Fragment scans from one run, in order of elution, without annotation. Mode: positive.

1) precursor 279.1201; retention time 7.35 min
(84.9596 11) (149.0232 8) (158.9279 12) (186.9224 8) (191.1040 7) (204.9334 8) (214.9170 7) (232.9281 47) (250.9381 24) (279.1203 100)

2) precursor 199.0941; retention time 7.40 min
(74.0963 22) (84.9595 16) (88.9524 14) (104.9480 37) (106.9636 57) (134.9586 16) (152.9690 75) (170.9803 11) (184.9686 23) (199.0937 100)

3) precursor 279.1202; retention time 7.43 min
(61.0397 9) (84.9597 15) (149.0234 10) (158.9283 15) (186.9223 8) (204.9328 13) (214.9179 9) (232.9276 60) (250.9380 31) (279.1197 100)

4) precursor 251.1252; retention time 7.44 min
(98.9840 17) (156.9953 30) (188.9691 37) (192.9633 15) (193.0835 33) (206.9796 100) (218.9799 38) (220.9955 9) (236.9907 68) (251.1282 68)

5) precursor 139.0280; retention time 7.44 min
(74.0963 100) (84.9596 64) (88.9523 69) (90.9523 8) (97.0642 7) (102.9704 12) (106.9635 11) (111.0229 28) (114.0890 17) (125.0392 28)

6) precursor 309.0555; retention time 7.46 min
(90.9765 23) (159.0645 11) (177.0349 2) (179.0296 2) (181.0469 23) (197.0399 6) (218.8682 3) (221.0402 3) (241.0679 100) (242.0718 3)

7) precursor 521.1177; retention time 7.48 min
(57.0334 3) (117.0539 2) (159.0651 100) (160.0696 3) (257.0330 2) (275.0457 3) (303.0382 28) (321.0481 3)

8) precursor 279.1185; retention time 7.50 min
(61.0398 72) (84.9596 24) (149.0237 19) (158.9280 27) (186.9228 16) (204.9320 16) (214.9166 18) (232.9277 100) (250.9379 53) (279.1209 54)

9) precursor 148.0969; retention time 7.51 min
(84.9596 100) (88.0757 3) (102.9701 17) (111.0232 3) (120.9807 4)

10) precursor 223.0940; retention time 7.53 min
(84.9596 13) (90.9472 4) (105.9340 3) (145.9667 6) (149.9613 4) (162.9963 5) (163.9772 7) (177.9651 13) (205.0844 3) (223.0937 100)

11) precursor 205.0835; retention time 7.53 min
(84.9597 17) (145.9665 26) (158.9636 10) (163.0022 16) (163.9770 21) (172.9843 13) (177.9562 44) (190.9960 100) (191.9708 38) (205.0816 38)

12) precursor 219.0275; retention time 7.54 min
(84.9591 5) (120.0809 4) (156.9911 4) (172.9857 3) (175.0013 16) (187.0002 14) (190.9941 16) (191.0585 4) (203.1424 4) (205.0112 100)

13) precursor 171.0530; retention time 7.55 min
(78.9497 6) (88.9525 24) (89.0708 9) (112.9658 9) (114.9709 8) (128.9865 12) (143.0018 7) (155.0023 7) (157.0178 100) (158.0169 47)

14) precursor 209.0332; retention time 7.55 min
(84.9596 100) (98.9867 8) (102.9701 16) (116.9991 5) (120.9803 4) (144.9912 16) (149.0114 4) (163.0019 38) (177.0098 6) (181.0081 5)

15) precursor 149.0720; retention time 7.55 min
(72.9371 17) (84.9596 100) (85.9631 45) (86.9543 25) (88.9683 19) (90.9476 19) (104.9633 94) (118.9791 20) (119.0188 38) (122.9738 25)

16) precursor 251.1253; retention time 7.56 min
(98.9843 17) (188.9692 38) (192.9638 15) (193.0836 24) (206.9797 100) (218.9802 39) (223.0381 11) (236.9908 63) (237.0710 12) (251.1282 77)

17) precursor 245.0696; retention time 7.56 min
(183.9118 26) (195.0325 11) (199.9433 8) (201.9222 13) (203.9378 7) (213.0430 49) (213.9586 8) (217.9532 17) (231.0535 100) (231.9701 8)

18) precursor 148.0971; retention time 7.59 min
(84.9597 100) (88.0758 3) (102.9703 16) (111.0232 2) (120.9809 4) (121.0761 4) (134.0474 2)

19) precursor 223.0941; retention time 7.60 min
(84.9596 61) (105.9348 12) (145.9659 25) (149.9615 20) (162.9960 19) (163.0278 12) (163.9764 32) (177.9644 48) (195.9772 18) (223.0914 100)

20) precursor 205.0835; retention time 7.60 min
(84.9598 15) (145.9665 30) (158.9643 12) (163.0022 14) (163.9772 23) (172.9848 12) (177.9564 45) (190.9961 100) (191.9708 38) (205.0822 40)

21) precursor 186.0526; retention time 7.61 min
(80.9451 21) (108.9594 21) (113.0191 38) (116.9661 41) (140.9402 22) (141.0136 69) (144.9974 43) (159.9854 20) (171.9972 19) (172.9922 100)

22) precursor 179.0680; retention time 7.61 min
(72.9369 32) (84.9595 100) (86.9549 37) (90.9478 53) (104.9635 54) (119.0177 69) (132.9567 83) (146.9945 30) (147.0195 33) (150.9680 51)

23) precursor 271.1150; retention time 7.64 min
(84.9598 12) (123.0416 9) (137.0574 13) (197.0780 47) (200.9178 14) (239.0637 8) (256.9070 13) (257.0187 11) (257.9020 17) (271.1177 100)

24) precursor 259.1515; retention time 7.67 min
(84.9597 10) (183.9124 9) (203.9382 12) (212.9469 10) (213.9601 10) (227.9350 8) (230.9581 11) (231.9703 9) (244.9811 17) (259.1526 100)

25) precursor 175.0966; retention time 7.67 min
(82.9419 5) (83.0855 4) (98.9595 23) (118.9643 10) (132.9791 12) (142.9500 4) (146.9948 7) (158.9896 5) (160.9598 7) (161.0102 100)

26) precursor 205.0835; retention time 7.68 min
(84.9594 17) (145.9664 26) (158.9638 12) (163.0023 14) (163.9764 24) (172.9840 11) (177.9559 49) (190.9957 100) (191.9705 41) (205.0822 26)

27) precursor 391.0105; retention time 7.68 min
(149.0232 10) (226.9693 5) (244.9799 100) (245.9799 4) (258.9952 4) (391.0092 57)

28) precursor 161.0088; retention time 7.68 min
(96.9375 25) (114.9477 19) (115.0144 100) (127.0344 41) (129.0302 90) (132.9578 32) (133.0246 21) (146.9733 19) (146.9937 44) (159.0131 60)

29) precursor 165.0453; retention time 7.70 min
(84.9596 100) (102.9701 9) (104.9480 4) (106.9636 3) (116.9857 8) (120.0199 3) (134.9963 4)

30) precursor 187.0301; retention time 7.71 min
(80.9449 23) (88.0214 18) (113.0189 44) (116.9661 35) (130.9821 21) (140.9403 22) (141.0136 100) (144.9975 42) (159.9847 20) (172.9922 96)

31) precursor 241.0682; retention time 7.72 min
(159.0646 22) (181.0472 87) (183.9123 53) (201.9223 30) (203.9339 6) (219.9320 8) (226.9511 7) (227.9384 24) (229.9160 6) (241.0643 100)

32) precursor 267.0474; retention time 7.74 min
(84.9594 7) (169.0454 4) (193.0839 9) (202.9955 7) (221.0038 25) (222.9922 7) (235.0425 7) (239.0153 100) (253.0570 30) (257.0258 18)

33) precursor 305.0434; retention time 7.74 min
(84.9600 6) (165.0502 4) (218.8703 5) (228.9765 10) (258.9114 3) (273.0190 11) (276.9048 3) (277.0139 9) (291.0277 100) (292.0300 7)

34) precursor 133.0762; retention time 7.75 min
(56.9424 13) (68.9824 12) (72.9370 7) (74.9525 7) (86.9923 12) (90.9479 10) (104.9632 17) (105.0030 8) (119.0189 17) (133.0760 100)

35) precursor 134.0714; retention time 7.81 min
(84.9597 100) (88.0756 5) (102.9702 16) (120.9811 4) (134.0709 24)

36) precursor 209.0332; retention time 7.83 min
(84.9596 100) (98.9864 10) (102.9702 15) (116.9991 4) (120.9811 4) (144.9908 17) (149.0120 4) (163.0017 38) (177.0108 5) (181.0100 5)

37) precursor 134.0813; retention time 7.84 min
(84.9597 100) (88.0758 4) (102.9702 17) (120.9809 4)

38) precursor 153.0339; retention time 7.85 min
(70.9804 6) (84.9597 100) (88.9525 28) (102.9702 11) (104.9482 4) (106.9633 7) (111.0232 13) (116.9856 5) (125.0389 8) (139.0165 4)

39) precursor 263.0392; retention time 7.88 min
(80.9449 9) (84.9597 9) (105.0335 35) (116.9661 13) (216.9530 6) (231.0128 19) (234.9612 6) (248.8999 5) (248.9683 8) (249.0228 100)

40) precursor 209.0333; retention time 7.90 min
(84.9597 100) (98.9867 8) (102.9702 15) (116.9998 4) (120.9805 4) (144.9912 15) (149.0124 4) (163.0018 39) (177.0093 5) (181.0050 4)

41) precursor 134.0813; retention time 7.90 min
(84.9596 100) (88.0755 4) (102.9701 16) (120.9807 4)

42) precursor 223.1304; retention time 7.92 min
(84.9596 43) (90.9482 13) (145.9653 24) (149.9618 13) (162.9967 20) (163.0284 12) (163.9762 24) (177.9645 44) (195.9777 13) (223.1320 100)

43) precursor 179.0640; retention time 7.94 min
(72.9368 5) (84.9595 15) (86.9550 5) (90.9475 6) (104.9632 8) (119.0184 10) (132.9556 12) (150.9682 7) (164.0401 5) (179.0637 100)

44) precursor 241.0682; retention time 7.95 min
(105.0334 13) (159.0647 23) (181.0472 72) (183.9120 100) (201.9226 57) (203.9403 14) (219.9327 20) (226.9520 13) (227.9382 45) (229.9183 15)

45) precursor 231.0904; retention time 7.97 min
(84.9598 8) (184.9682 8) (187.0203 6) (198.9876 19) (199.0226 11) (199.0623 37) (203.0164 16) (217.0315 29) (217.0747 100) (231.0874 17)

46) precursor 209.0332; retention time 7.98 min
(84.9597 100) (98.9866 7) (102.9703 15) (116.9993 4) (120.9809 3) (144.9913 16) (149.0119 4) (163.0017 37) (177.0101 5) (181.0079 4)

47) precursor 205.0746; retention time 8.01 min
(164.0396 36) (165.0429 100) (166.0351 15)

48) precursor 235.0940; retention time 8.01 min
(84.9593 6) (100.9907 6) (119.0016 7) (163.0275 15) (189.0426 17) (190.9698 7) (207.0541 38) (220.9809 9) (221.9798 6) (235.0933 100)

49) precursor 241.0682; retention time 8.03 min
(159.0657 13) (181.0474 51) (183.9119 100) (201.9227 55) (203.9393 14) (209.1149 20) (219.9327 18) (226.9531 11) (227.9386 44) (229.9186 13)

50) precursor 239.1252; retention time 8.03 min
(84.9597 35) (181.9177 25) (194.9603 58) (197.0113 20) (206.9607 26) (207.1011 38) (210.9581 17) (221.1158 24) (224.9724 100) (225.9472 15)

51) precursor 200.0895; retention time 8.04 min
(106.9437 49) (108.9591 71) (136.9547 16) (144.0149 26) (144.9981 34) (153.9684 40) (154.9649 100) (159.0132 97) (187.0193 98) (200.0901 59)

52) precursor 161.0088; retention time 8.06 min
(96.9376 30) (105.0334 37) (115.0145 100) (127.0345 44) (129.0303 89) (132.9580 30) (133.0256 23) (133.0645 36) (146.9932 36) (159.0133 54)

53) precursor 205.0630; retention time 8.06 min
(163.0326 2) (164.0397 38) (165.0432 100) (166.0349 10)

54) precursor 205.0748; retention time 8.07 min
(164.0397 39) (165.0432 100) (166.0351 14)

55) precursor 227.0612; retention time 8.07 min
(84.9596 51) (90.9766 100) (134.9587 9) (158.9646 13) (182.9907 22) (186.0246 12) (203.9383 19) (212.9651 20) (213.0054 9) (227.0609 24)

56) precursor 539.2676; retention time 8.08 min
(59.9146 3) (59.9222 1) (86.0964 1) (134.8262 1) (398.4297 1) (481.1013 1) (481.2621 21) (481.4208 1) (482.2640 2) (539.2672 100)

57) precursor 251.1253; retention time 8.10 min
(98.9843 11) (163.1096 12) (188.9695 24) (192.9643 10) (205.0130 9) (206.9799 67) (218.9805 29) (233.1146 7) (236.9907 48) (251.1267 100)

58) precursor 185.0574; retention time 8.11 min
(84.9597 11) (88.9525 100) (104.9481 10) (106.9634 31) (107.0850 3) (120.9784 9) (121.1007 3) (124.9737 6) (138.9896 11) (152.9688 11)

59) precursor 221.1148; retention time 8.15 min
(84.9596 24) (90.9767 79) (102.9702 5) (106.0858 20) (175.0278 8) (180.0343 12) (206.9740 6) (207.0129 10) (217.1092 11) (221.1147 100)

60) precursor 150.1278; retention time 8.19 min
(84.9596 86) (85.9631 39) (86.9539 23) (88.9684 20) (90.9476 19) (104.9633 100) (118.9790 19) (119.0188 37) (122.9739 26) (150.1315 20)

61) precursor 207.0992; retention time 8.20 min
(84.9593 26) (98.9592 15) (146.9677 11) (146.9975 8) (160.9599 11) (165.0073 14) (166.0357 100) (178.9569 22) (192.9732 16) (193.0033 9)

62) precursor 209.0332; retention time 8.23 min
(84.9597 100) (98.9866 9) (102.9702 14) (116.9994 4) (120.9810 4) (144.9941 15) (163.0011 36) (177.0108 5) (177.0881 10) (181.0090 5)

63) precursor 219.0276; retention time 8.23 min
(84.9595 5) (156.9899 4) (175.0012 16) (187.0004 15) (189.0163 5) (190.9946 16) (191.0585 3) (200.9251 3) (203.1425 3) (205.0114 100)

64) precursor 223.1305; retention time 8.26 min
(84.9596 41) (145.9666 21) (149.9620 17) (162.9964 15) (163.0296 16) (163.9778 22) (177.9645 41) (191.0242 13) (191.1034 38) (223.1322 100)

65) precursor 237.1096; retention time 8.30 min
(123.0416 25) (174.9539 16) (190.9952 25) (192.9641 66) (204.9632 30) (205.0111 15) (206.9797 20) (208.9599 21) (222.9747 100) (237.1079 82)

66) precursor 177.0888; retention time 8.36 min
(84.9596 100) (98.9865 14) (100.9582 7) (101.9865 3) (102.9703 9) (116.9977 7) (135.0083 3) (144.9926 12) (163.0029 11)

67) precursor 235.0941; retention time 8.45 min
(100.9898 8) (119.0011 10) (145.0157 8) (163.0274 25) (179.1045 7) (189.0428 26) (190.9676 7) (207.0540 61) (220.9788 13) (235.0913 100)

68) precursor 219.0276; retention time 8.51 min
(84.9596 5) (88.0759 3) (133.0764 4) (156.9916 4) (175.0014 14) (187.0006 15) (190.9950 16) (191.0614 17) (203.1443 3) (205.0114 100)

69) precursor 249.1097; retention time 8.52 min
(84.9594 14) (203.0235 12) (203.1010 17) (204.9832 23) (205.9835 15) (220.9051 21) (234.9539 21) (234.9988 10) (235.9954 11) (249.1068 100)

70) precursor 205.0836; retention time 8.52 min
(145.9662 5) (159.9460 3) (163.0318 11) (164.0400 38) (165.0462 4) (172.9842 3) (177.9565 7) (190.9961 13) (191.9706 6) (205.0800 100)

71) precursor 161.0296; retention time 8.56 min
(96.9377 24) (114.9486 17) (115.0144 100) (127.0346 42) (129.0302 92) (132.9579 25) (133.0251 21) (146.9728 17) (146.9926 26) (159.0130 38)

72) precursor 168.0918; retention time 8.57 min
(74.9307 4) (78.9497 5) (88.9525 24) (89.0709 6) (106.9635 5) (114.9707 10) (128.9864 13) (143.0019 8) (155.0022 6) (157.0179 100)

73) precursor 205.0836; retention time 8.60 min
(84.9597 8) (145.9668 13) (158.9635 9) (163.0317 37) (163.9769 12) (164.0401 100) (165.0476 15) (177.9565 22) (190.9960 46) (191.9711 22)

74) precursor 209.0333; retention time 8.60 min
(84.9596 100) (98.9863 7) (102.9701 14) (116.9991 4) (120.9808 3) (144.9907 15) (149.0126 3) (163.0016 36) (177.0120 5) (181.0083 5)

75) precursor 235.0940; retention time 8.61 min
(84.9582 12) (100.9894 12) (118.9995 12) (145.0143 13) (163.0273 41) (179.1028 11) (189.0431 37) (190.9672 10) (207.0538 100) (220.9772 17)

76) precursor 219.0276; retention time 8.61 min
(84.9593 6) (156.9916 4) (172.9489 3) (172.9862 4) (175.0006 14) (187.0000 13) (190.9939 17) (191.0593 3) (205.0113 100) (219.0239 14)

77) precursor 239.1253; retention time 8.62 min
(84.9597 6) (90.9769 4) (123.0418 4) (125.0214 9) (165.0883 58) (179.1055 5) (194.9610 7) (207.1000 5) (224.9714 18) (239.1283 100)

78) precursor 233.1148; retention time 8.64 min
(84.9595 5) (109.0051 12) (170.9987 7) (172.9504 5) (175.0017 9) (189.0168 16) (201.0214 8) (205.0103 22) (219.0286 46) (233.1142 100)

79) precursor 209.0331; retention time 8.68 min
(84.9596 100) (98.9867 8) (102.9701 15) (116.9995 4) (120.9805 4) (144.9909 14) (149.0120 4) (163.0009 36) (177.0120 5) (181.0079 4)

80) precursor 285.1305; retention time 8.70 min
(84.9597 18) (123.0413 5) (238.9477 8) (242.9301 13) (253.0748 5) (256.8804 8) (256.9554 4) (260.9421 4) (271.0898 5) (285.1310 100)

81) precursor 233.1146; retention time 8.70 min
(84.9602 7) (171.0069 5) (172.9504 6) (175.0011 9) (189.0165 20) (201.0177 8) (205.0098 28) (219.0279 62) (219.0920 5) (233.1135 100)

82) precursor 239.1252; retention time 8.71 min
(84.9594 13) (125.0196 10) (165.0887 29) (194.9622 16) (207.0974 9) (208.1308 17) (221.1172 7) (224.9727 26) (226.0750 29) (239.1284 100)

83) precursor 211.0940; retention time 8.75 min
(84.9594 26) (123.0411 17) (132.9027 18) (132.9590 14) (150.9677 22) (151.1109 23) (179.0285 18) (179.1040 69) (196.9973 19) (211.0916 100)

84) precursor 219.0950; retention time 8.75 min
(84.9590 3) (165.0478 17) (175.0009 9) (177.0478 3) (186.9995 7) (190.9941 10) (203.1430 2) (205.0114 50) (206.0113 2) (219.0951 100)

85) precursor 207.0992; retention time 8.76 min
(73.0648 52) (84.9596 27) (98.9600 19) (146.9676 15) (160.9606 18) (165.0077 13) (166.0359 13) (178.9575 21) (192.9729 15) (207.1030 100)

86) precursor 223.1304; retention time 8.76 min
(84.9595 18) (145.9669 10) (149.9626 8) (162.9975 6) (163.0296 8) (163.9770 14) (177.9647 24) (191.0258 7) (191.1041 19) (223.1326 100)

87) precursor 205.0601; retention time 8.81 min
(84.9595 16) (96.9623 14) (145.9664 27) (158.9639 18) (163.0027 12) (163.9771 24) (164.0400 100) (177.9563 47) (190.9959 81) (191.9710 37)

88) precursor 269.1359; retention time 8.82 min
(84.9601 6) (223.0133 35) (224.9922 11) (237.0303 7) (240.9101 9) (241.0226 31) (251.0078 17) (255.0405 6) (256.9615 5) (269.1375 100)

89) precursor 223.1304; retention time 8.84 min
(84.9594 9) (145.9663 5) (162.9971 4) (163.0297 4) (163.9766 6) (177.9650 13) (191.0244 4) (191.1039 100) (192.1086 5) (223.1322 66)

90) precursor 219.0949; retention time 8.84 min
(156.9906 1) (165.0477 19) (175.0015 4) (177.0474 3) (187.0000 3) (190.9944 4) (191.0601 1) (205.0113 22) (206.0130 1) (219.0948 100)

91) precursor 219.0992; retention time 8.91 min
(84.9595 1) (165.0481 11) (175.0014 5) (177.0477 4) (178.0557 39) (179.0589 2) (186.9998 6) (190.9950 5) (205.0115 30) (219.0952 100)

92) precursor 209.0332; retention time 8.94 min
(84.9596 100) (98.9864 8) (102.9701 15) (116.9996 4) (120.9806 3) (144.9911 15) (163.0004 36) (177.0092 6) (181.0084 4) (191.1039 7)

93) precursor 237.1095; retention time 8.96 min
(174.9536 14) (177.0882 14) (190.9946 16) (192.9640 43) (204.9630 21) (205.0099 14) (206.9801 15) (208.9592 14) (222.9738 63) (237.1070 100)

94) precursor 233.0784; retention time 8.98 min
(84.9597 8) (156.9914 9) (172.9515 9) (173.0143 8) (175.0022 17) (189.0164 35) (201.0207 18) (204.9695 7) (205.0092 42) (219.0284 100)

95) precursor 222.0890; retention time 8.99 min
(84.9595 11) (102.9703 3) (162.9948 4) (163.0288 4) (175.9724 3) (191.0237 4) (191.1043 100) (191.1452 4) (204.0660 6) (222.0872 15)

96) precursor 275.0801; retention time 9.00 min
(187.0048 9) (211.0812 6) (225.0210 8) (229.0921 23) (242.9350 3) (243.0331 14) (243.1069 4) (247.1029 17) (261.0427 100) (262.0464 5)

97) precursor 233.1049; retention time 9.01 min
(84.9596 1) (171.0059 1) (175.0017 2) (186.9996 1) (189.0170 4) (201.0183 2) (205.0084 5) (215.0672 3) (219.0278 12) (233.1080 100)

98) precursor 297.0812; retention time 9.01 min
(130.9819 7) (227.0391 8) (233.0283 5) (247.0450 7) (251.0874 11) (265.0551 75) (266.0562 5) (283.0654 100) (284.0680 5) (297.0774 10)

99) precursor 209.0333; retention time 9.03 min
(84.9596 100) (98.9865 7) (102.9701 14) (117.0004 4) (120.9809 4) (144.9907 14) (149.0122 3) (163.0011 35) (177.0105 5) (181.0091 5)

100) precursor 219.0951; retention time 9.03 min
(55.0546 3) (84.9596 2) (165.0479 62) (166.0518 2) (175.0014 6) (177.0483 3) (187.0004 5) (190.9943 6) (205.0116 38) (219.0952 100)

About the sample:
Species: Mus musculus
Acquired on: Q Exactive HF
Study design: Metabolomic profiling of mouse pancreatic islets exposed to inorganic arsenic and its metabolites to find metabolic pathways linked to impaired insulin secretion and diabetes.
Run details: material: pancreatic islets
Data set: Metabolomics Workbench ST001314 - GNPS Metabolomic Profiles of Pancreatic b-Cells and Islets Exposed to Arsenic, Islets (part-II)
